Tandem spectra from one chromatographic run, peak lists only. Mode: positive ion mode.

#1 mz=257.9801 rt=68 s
119.9323 <6>
133.1068 <4>
134.9555 <33>
135.8928 <7>
136.8969 <5>
146.0716 <10>
151.9237 <4>
162.9709 <4>
178.9456 <100>
179.9652 <11>
180.9440 <9>
184.9382 <4>
185.0438 <4>
196.9563 <6>
197.9734 <7>
198.9612 <4>
199.1229 <4>
212.9736 <7>

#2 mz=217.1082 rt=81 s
90.9822 <7>
97.9940 <22>
99.9901 <8>
102.9512 <8>
106.9990 <13>
113.1307 <7>
116.0039 <16>
116.9732 <8>
122.9853 <8>
134.9564 <26>
134.9800 <7>
137.0009 <100>
137.0316 <7>
137.9987 <38>
140.0466 <7>
140.9124 <7>
140.9952 <19>
145.9848 <9>
146.0061 <34>
146.9982 <8>
154.1121 <7>
161.9628 <7>
163.1428 <6>
168.0137 <7>
176.0064 <15>
176.9303 <13>
177.0016 <17>
177.9996 <8>
178.9445 <13>
179.9433 <7>
194.9211 <7>
196.9535 <10>
199.9576 <9>
206.9436 <7>
215.0919 <18>
215.1336 <7>

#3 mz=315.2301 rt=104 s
100.0878 <8>
101.9481 <10>
107.9646 <7>
140.0680 <8>
141.1087 <8>
162.9735 <10>
163.0058 <8>
193.0364 <7>
211.0208 <6>
214.9273 <7>
217.9490 <9>
225.9574 <8>
227.2067 <8>
228.1436 <7>
228.9169 <8>
235.9930 <10>
236.8866 <9>
236.9324 <8>
236.9754 <6>
239.0726 <7>
240.1324 <7>
240.9891 <12>
244.9615 <11>
248.8958 <7>
252.9184 <7>
254.9514 <8>
256.9657 <9>
268.2742 <10>
275.9565 <8>
283.8880 <8>
295.2177 <8>
296.2871 <6>
299.1993 <8>
313.2094 <19>
313.3078 <7>
315.2275 <100>

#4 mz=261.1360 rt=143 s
88.0373 <24>
116.9710 <28>
130.0860 <81>
142.9967 <29>
156.0751 <26>
162.9708 <52>
173.1001 <35>
179.9632 <35>
180.9442 <100>
181.9543 <24>
182.9000 <25>
183.0077 <36>
183.9648 <24>
184.0269 <30>
185.1192 <49>
185.9352 <29>
195.1656 <25>
201.9635 <25>
203.0454 <34>
214.9985 <29>
218.9517 <24>
219.0990 <26>
219.9351 <26>
220.0900 <43>
221.9481 <25>
222.0549 <36>
242.9498 <24>
244.9424 <25>
244.9922 <25>
245.2290 <32>
259.1085 <47>
259.1374 <28>

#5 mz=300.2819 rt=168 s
95.1056 <22>
107.0852 <20>
124.0802 <21>
143.0942 <26>
162.9748 <100>
165.0574 <28>
165.9792 <23>
185.9759 <24>
188.8640 <22>
192.1274 <28>
195.1016 <25>
199.1056 <25>
213.9506 <24>
218.9458 <22>
219.0955 <62>
220.1023 <43>
221.1055 <25>
221.9748 <24>
223.1009 <30>
223.9443 <54>
224.1029 <23>
225.0096 <30>
225.1141 <22>
237.1067 <20>
239.1306 <20>
239.2395 <50>
240.9882 <83>
241.1353 <21>
257.2473 <63>
257.9788 <21>
263.7272 <45>
273.1463 <23>
280.2341 <24>
285.9434 <22>
298.1497 <26>

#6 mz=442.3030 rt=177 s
95.0849 <29>
119.0836 <38>
163.1428 <29>
175.1469 <45>
180.0688 <52>
189.0885 <23>
192.0763 <23>
194.0812 <33>
195.0636 <56>
198.1577 <27>
203.1876 <33>
208.0975 <34>
209.0839 <44>
217.0769 <38>
223.0944 <56>
224.1567 <26>
229.1274 <38>
234.1140 <50>
235.0992 <62>
243.0368 <23>
248.1311 <59>
260.9990 <23>
263.1566 <33>
275.2358 <30>
306.8972 <23>
316.1886 <31>
329.0681 <26>
343.2069 <24>
395.6975 <25>
406.1301 <23>
416.6903 <23>
424.2881 <60>
424.4206 <25>
425.2684 <100>
425.9636 <25>
426.2762 <30>

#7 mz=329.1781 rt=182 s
120.9279 <3>
139.1130 <3>
162.1375 <4>
168.9953 <3>
170.9621 <3>
173.0982 <3>
175.1512 <3>
180.9377 <3>
182.0181 <3>
191.0309 <3>
199.1477 <3>
207.1382 <4>
209.1332 <3>
213.0461 <5>
215.1224 <3>
218.9339 <3>
223.9748 <4>
227.9478 <3>
227.9958 <3>
233.1606 <3>
249.0428 <4>
249.1182 <4>
251.0988 <5>
257.1132 <3>
258.1194 <4>
268.3356 <4>
280.1207 <3>
287.1211 <4>
288.1148 <4>
288.8923 <4>
293.1363 <3>
305.1110 <3>
312.2090 <4>
326.3801 <3>
327.0780 <3>
329.1741 <100>

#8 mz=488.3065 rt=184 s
152.0853 <19>
154.0849 <16>
170.0214 <19>
188.9078 <17>
199.1449 <22>
221.0920 <21>
225.1081 <21>
268.1531 <17>
279.9010 <25>
284.2866 <19>
288.1689 <19>
289.1563 <19>
299.8463 <19>
333.2511 <19>
338.9870 <17>
346.4072 <24>
395.2621 <18>
408.9584 <19>
410.2514 <21>
411.3728 <17>
413.2679 <100>
414.2707 <29>
426.9950 <21>
431.2911 <18>
448.2990 <25>
452.2811 <20>
454.2641 <21>
466.3093 <19>
470.2861 <75>
471.2897 <53>
473.2630 <34>
476.8027 <23>
478.0594 <17>
485.1306 <19>
485.2183 <17>
486.2337 <19>

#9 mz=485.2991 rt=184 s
200.7885 <42>
201.0763 <32>
209.1265 <36>
213.1653 <38>
223.1505 <30>
241.1414 <34>
274.0944 <38>
281.0175 <32>
295.2070 <34>
315.9266 <49>
319.2428 <47>
325.9165 <32>
337.2530 <32>
338.2633 <38>
342.0113 <41>
349.1575 <43>
373.1219 <33>
377.8578 <38>
386.7026 <33>
394.4037 <47>
395.2551 <38>
413.2663 <100>
414.2803 <32>
430.2986 <50>
431.2787 <34>
441.1049 <37>
441.8074 <32>
448.3014 <58>
449.3214 <36>
449.7831 <38>
451.1643 <47>
452.2133 <35>
464.9694 <31>
466.3112 <63>
470.2817 <55>
483.2933 <34>

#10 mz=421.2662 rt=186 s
109.1017 <11>
119.0869 <6>
133.1035 <9>
135.1124 <7>
164.1502 <6>
165.1649 <5>
176.1563 <5>
189.1323 <8>
190.1766 <6>
191.1036 <5>
191.1804 <9>
193.0141 <5>
203.1079 <6>
203.1803 <7>
213.0870 <5>
229.1214 <8>
235.0855 <8>
249.1100 <6>
259.2467 <15>
260.2445 <8>
267.1114 <5>
277.2238 <5>
277.2587 <8>
288.9163 <6>
307.1541 <9>
339.2333 <8>
340.0544 <5>
357.2412 <8>
367.2271 <9>
375.2456 <5>
385.2391 <44>
386.2425 <11>
403.2483 <100>
404.2520 <14>
405.3007 <5>
421.2603 <64>

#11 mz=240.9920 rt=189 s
140.1427 <8>
162.9736 <100>
163.9763 <11>
164.9703 <11>
180.9847 <16>

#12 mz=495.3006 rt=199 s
119.0877 <29>
120.1129 <28>
128.0622 <29>
133.0950 <26>
138.0586 <22>
151.0390 <29>
157.1035 <25>
164.1584 <24>
189.1594 <26>
190.1735 <29>
212.1145 <22>
223.0200 <100>
229.1964 <24>
257.2247 <32>
277.0909 <25>
287.0616 <29>
293.2043 <25>
294.0944 <27>
313.2048 <26>
354.9378 <26>
371.2288 <24>
381.2053 <26>
387.1682 <31>
398.8387 <22>
402.1326 <26>
412.0186 <26>
422.1188 <22>
430.2044 <29>
455.3031 <32>
457.0167 <25>
459.2702 <23>
459.3043 <28>
475.3190 <25>
480.2744 <25>
484.7227 <30>
493.3090 <31>

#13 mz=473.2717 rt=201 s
95.0880 <11>
119.0847 <18>
121.1005 <17>
133.1027 <12>
135.1186 <16>
137.0221 <30>
155.0339 <28>
163.1446 <21>
177.1602 <13>
183.0254 <12>
183.0682 <12>
185.1298 <12>
191.1224 <11>
191.1765 <11>
199.1470 <12>
203.1825 <23>
259.2430 <27>
267.1398 <12>
269.1003 <38>
271.2459 <12>
295.1134 <18>
309.1337 <14>
337.1642 <11>
347.2852 <14>
357.1984 <12>
363.1796 <16>
389.1783 <11>
392.2086 <12>
415.5000 <14>
423.2416 <16>
429.2882 <12>
431.2807 <14>
437.2599 <12>
439.1085 <13>
441.2488 <14>
459.2744 <100>

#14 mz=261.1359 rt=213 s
142.0415 <9>
144.0553 <11>
155.0573 <8>
158.1081 <10>
162.9800 <10>
163.9801 <11>
168.0394 <10>
177.9729 <9>
184.1429 <10>
185.9406 <10>
202.0427 <10>
206.1283 <10>
210.0616 <12>
210.1222 <12>
243.0149 <10>
259.1148 <9>
259.2351 <11>
261.1319 <100>

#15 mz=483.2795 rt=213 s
135.1141 <4>
164.0031 <6>
167.0733 <4>
171.0663 <5>
189.0203 <4>
198.0568 <5>
207.0305 <10>
209.0779 <4>
257.2268 <4>
301.1471 <4>
309.0452 <5>
320.2074 <4>
326.9073 <5>
332.8844 <4>
374.9080 <5>
375.1316 <5>
395.1790 <4>
407.2659 <6>
411.2115 <5>
423.0439 <5>
436.2322 <5>
437.2318 <5>
439.2820 <100>
440.2152 <4>
440.2865 <44>
440.3530 <5>
441.2912 <7>
457.2937 <5>
462.2836 <5>
465.2474 <6>
466.2682 <5>
467.3157 <13>
468.3144 <4>
468.3575 <4>
480.2466 <5>
481.2411 <38>

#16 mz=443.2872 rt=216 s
109.1002 <21>
123.0450 <17>
135.1182 <28>
147.1143 <20>
151.0393 <18>
161.1318 <16>
163.1470 <43>
175.1502 <15>
187.1480 <17>
189.1655 <18>
191.1441 <20>
191.1859 <13>
203.1875 <16>
205.1640 <20>
209.0808 <13>
227.1106 <17>
229.1306 <13>
257.2268 <15>
258.2299 <20>
275.2372 <16>
299.1590 <17>
317.1771 <17>
343.1925 <14>
361.2487 <20>
379.2641 <29>
380.2627 <15>
381.2774 <52>
382.2850 <22>
389.2567 <20>
397.2779 <13>
399.2806 <16>
407.2563 <42>
425.2709 <100>
426.2722 <44>
427.2795 <18>
441.2896 <17>

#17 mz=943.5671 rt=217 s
273.1500 <7>
424.6506 <8>
425.2620 <9>
439.2845 <53>
439.3472 <7>
440.2876 <23>
441.3044 <6>
443.2861 <7>
451.2708 <7>
465.2684 <9>
479.2838 <8>
482.3053 <4>
483.2697 <100>
483.3305 <8>
484.2698 <22>
485.2807 <6>
503.2351 <6>
507.3193 <6>
523.3036 <10>
583.2599 <6>
617.8566 <7>
656.2355 <6>
662.7264 <9>
794.6694 <7>
800.5038 <7>
863.6550 <8>
897.2084 <7>
939.5642 <8>

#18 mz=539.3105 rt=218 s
145.1360 <6>
147.1549 <7>
189.0639 <4>
257.2852 <4>
259.2982 <4>
379.3483 <6>
381.3691 <9>
382.3676 <5>
397.3636 <7>
399.3821 <5>
407.3549 <6>
425.3680 <25>
426.3749 <7>
439.3860 <5>
443.3858 <100>
444.3896 <32>
445.3985 <6>
460.3970 <6>
461.4007 <33>
462.4043 <9>
463.4133 <7>
481.2898 <5>
497.3773 <5>
505.3728 <6>
506.3932 <7>
537.4365 <5>

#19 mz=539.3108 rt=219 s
137.1636 <7>
147.1509 <6>
149.0538 <6>
161.1683 <5>
167.0797 <10>
174.1775 <6>
187.1933 <8>
189.2140 <6>
201.2145 <8>
203.2307 <7>
255.2730 <8>
257.2895 <7>
269.2482 <6>
283.2624 <6>
361.3405 <6>
363.3545 <7>
379.3511 <11>
380.3612 <8>
381.3698 <10>
382.3763 <11>
397.3708 <7>
399.3814 <10>
400.3878 <9>
408.3636 <6>
409.3494 <10>
425.3685 <26>
426.3730 <7>
443.3860 <100>
444.3870 <12>
445.3885 <7>
446.3962 <8>
461.3978 <29>
462.4038 <12>
463.3564 <7>
483.3834 <7>
537.4542 <11>

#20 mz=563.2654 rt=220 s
101.0257 <6>
133.1291 <5>
139.0665 <6>
163.0774 <8>
185.0903 <5>
211.1460 <7>
213.0563 <5>
221.1655 <6>
235.0499 <6>
247.1897 <5>
313.2587 <5>
330.0101 <5>
331.2878 <7>
381.3027 <5>
403.4114 <6>
419.3169 <5>
425.3669 <6>
434.2680 <5>
439.3879 <32>
440.3896 <11>
441.4001 <6>
458.4011 <5>
461.3808 <9>
466.3604 <5>
479.3471 <7>
483.3889 <100>
484.3923 <29>
486.4399 <11>
493.9669 <5>
497.3437 <5>
507.3592 <5>
518.3637 <6>
519.3009 <5>
519.3463 <5>
519.6185 <5>
524.8769 <6>

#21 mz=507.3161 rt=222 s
109.0986 <2>
158.0732 <2>
158.9628 <2>
161.1350 <2>
171.0650 <2>
173.0170 <3>
203.1795 <2>
231.0620 <10>
259.2511 <2>
274.9620 <2>
350.8843 <2>
353.0138 <2>
384.9360 <2>
405.2455 <2>
423.2441 <2>
423.2563 <2>
424.2585 <2>
428.3620 <2>
429.2645 <2>
441.3076 <2>
442.2882 <2>
448.9904 <2>
449.2652 <2>
450.2693 <5>
465.2610 <5>
465.7470 <2>
466.2625 <3>
467.2479 <3>
470.2963 <2>
478.2428 <2>
487.3038 <4>
489.2338 <2>
489.2984 <3>
505.2485 <3>
505.3090 <11>
507.3105 <100>

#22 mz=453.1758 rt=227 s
57.9798 <3>
107.0853 <3>
137.1343 <4>
151.1542 <4>
173.0976 <3>
188.0144 <3>
221.9541 <3>
225.1500 <4>
235.9131 <4>
239.0969 <3>
253.0890 <3>
255.1004 <3>
285.1902 <3>
309.1747 <3>
312.1424 <4>
329.1151 <5>
348.1151 <3>
367.8624 <3>
372.9275 <3>
374.1916 <3>
377.9006 <3>
378.8839 <3>
379.1474 <3>
383.2313 <3>
390.1939 <4>
392.1818 <3>
413.2806 <4>
420.1344 <3>
420.1711 <3>
430.6922 <3>
432.3012 <3>
434.3097 <4>
441.2598 <4>
445.9168 <4>
451.2278 <3>
453.1693 <100>

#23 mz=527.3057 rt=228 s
162.9725 <7>
175.9556 <8>
179.0659 <9>
222.1172 <9>
283.1403 <8>
295.1777 <8>
309.2132 <9>
343.1516 <8>
347.1560 <7>
347.3340 <8>
353.0809 <7>
373.2166 <8>
401.8737 <8>
405.8172 <8>
408.8781 <8>
412.7970 <8>
429.2582 <11>
439.2636 <8>
447.9448 <9>
451.2900 <10>
466.2493 <11>
467.2788 <9>
471.3039 <12>
471.3385 <9>
481.3158 <7>
483.3064 <51>
484.3144 <18>
485.3288 <13>
487.1274 <7>
487.2548 <8>
489.7534 <8>
517.9761 <8>
524.2816 <16>
525.2847 <21>
525.5043 <9>
527.2985 <100>

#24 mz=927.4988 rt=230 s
135.0539 <4>
237.7691 <5>
335.9341 <6>
358.9011 <5>
399.1371 <4>
437.1928 <100>
438.1990 <29>
439.1990 <11>
441.0463 <4>
455.1768 <4>
456.8723 <4>
465.2602 <6>
481.2335 <5>
510.2772 <6>
726.2400 <4>
777.7758 <5>
851.5712 <4>
857.3132 <7>
923.0021 <6>

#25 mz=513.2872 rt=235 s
107.9623 <9>
154.9385 <8>
158.9577 <9>
179.0713 <13>
181.0502 <12>
186.0601 <9>
193.0112 <8>
208.0359 <8>
235.0060 <18>
236.0629 <9>
237.0368 <22>
238.0348 <10>
257.2212 <8>
330.8902 <8>
355.9101 <11>
384.9436 <8>
397.2986 <11>
433.8163 <8>
437.9132 <8>
450.2646 <8>
451.1730 <8>
451.2238 <11>
468.2929 <9>
469.2564 <16>
470.2594 <7>
470.3107 <10>
476.2772 <8>
479.2702 <12>
481.3028 <10>
495.0492 <8>
497.2430 <10>
498.3015 <6>
511.2508 <100>
513.2797 <58>

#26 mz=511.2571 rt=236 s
105.0700 <11>
203.1045 <10>
211.0836 <10>
216.0571 <9>
217.9981 <9>
224.8599 <9>
233.0434 <20>
234.9597 <11>
235.0064 <23>
235.9963 <10>
237.0365 <100>
238.0453 <9>
257.8376 <9>
276.0347 <9>
288.9248 <9>
317.2326 <17>
329.9235 <9>
343.0696 <12>
368.0371 <11>
423.1617 <11>
423.3623 <10>
431.2613 <10>
434.1096 <11>
435.9984 <10>
467.2372 <20>
467.2982 <13>
467.7923 <10>
469.2545 <30>
470.2814 <19>
472.2798 <10>
477.2625 <11>
480.7821 <10>
492.3171 <10>
497.3219 <15>
508.3122 <10>
509.2871 <27>

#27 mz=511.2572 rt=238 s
109.0672 <18>
149.0228 <17>
167.0206 <24>
188.1560 <20>
218.0012 <20>
220.0276 <18>
223.0997 <20>
235.0030 <49>
235.0514 <33>
236.0084 <20>
236.0992 <20>
237.0356 <35>
277.1438 <18>
279.0954 <19>
286.8187 <20>
293.2109 <18>
325.1404 <23>
367.2856 <18>
410.2630 <19>
415.1917 <19>
430.2706 <21>
443.3644 <18>
445.9118 <22>
460.4821 <18>
464.2523 <28>
467.2323 <30>
469.2493 <100>
469.2967 <28>
470.2586 <38>
470.3164 <18>
473.2862 <30>
490.3303 <25>
491.4100 <21>
502.4705 <21>
508.3525 <23>
509.2939 <50>

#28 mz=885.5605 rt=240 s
167.0350 <25>
168.0388 <4>
177.1640 <4>
179.9591 <4>
191.1850 <5>
195.0654 <9>
204.1813 <4>
205.1864 <4>
209.0822 <5>
209.1913 <5>
227.1642 <5>
231.2046 <4>
237.1526 <5>
246.0056 <4>
257.2312 <5>
259.2396 <10>
263.1358 <6>
301.1400 <4>
315.1643 <5>
316.1600 <5>
329.1737 <7>
342.1640 <4>
343.1808 <4>
425.2703 <14>
427.2645 <6>
442.1923 <4>
443.2768 <100>
444.2811 <28>
445.2803 <4>
827.8223 <4>
832.8749 <4>

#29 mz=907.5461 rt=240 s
184.0484 <5>
259.2430 <4>
306.9319 <5>
327.1680 <5>
387.8580 <4>
443.3104 <5>
448.1215 <5>
465.2606 <100>
466.2672 <32>
467.2650 <5>
469.2424 <6>
473.5617 <4>
506.2927 <5>
631.2498 <4>
697.1140 <4>
702.1578 <4>
748.9684 <5>
794.8307 <4>
883.7430 <5>

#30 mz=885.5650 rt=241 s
167.0341 <6>
425.2688 <14>
443.2803 <100>
444.2816 <34>
445.2875 <5>

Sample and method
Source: Cyanobacteria
Instrument: maXis
Preparation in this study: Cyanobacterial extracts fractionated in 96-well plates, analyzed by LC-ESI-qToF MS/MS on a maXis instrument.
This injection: method: LC-ESI-qToF MS/MS, maXis
Study: Cyanobacteria
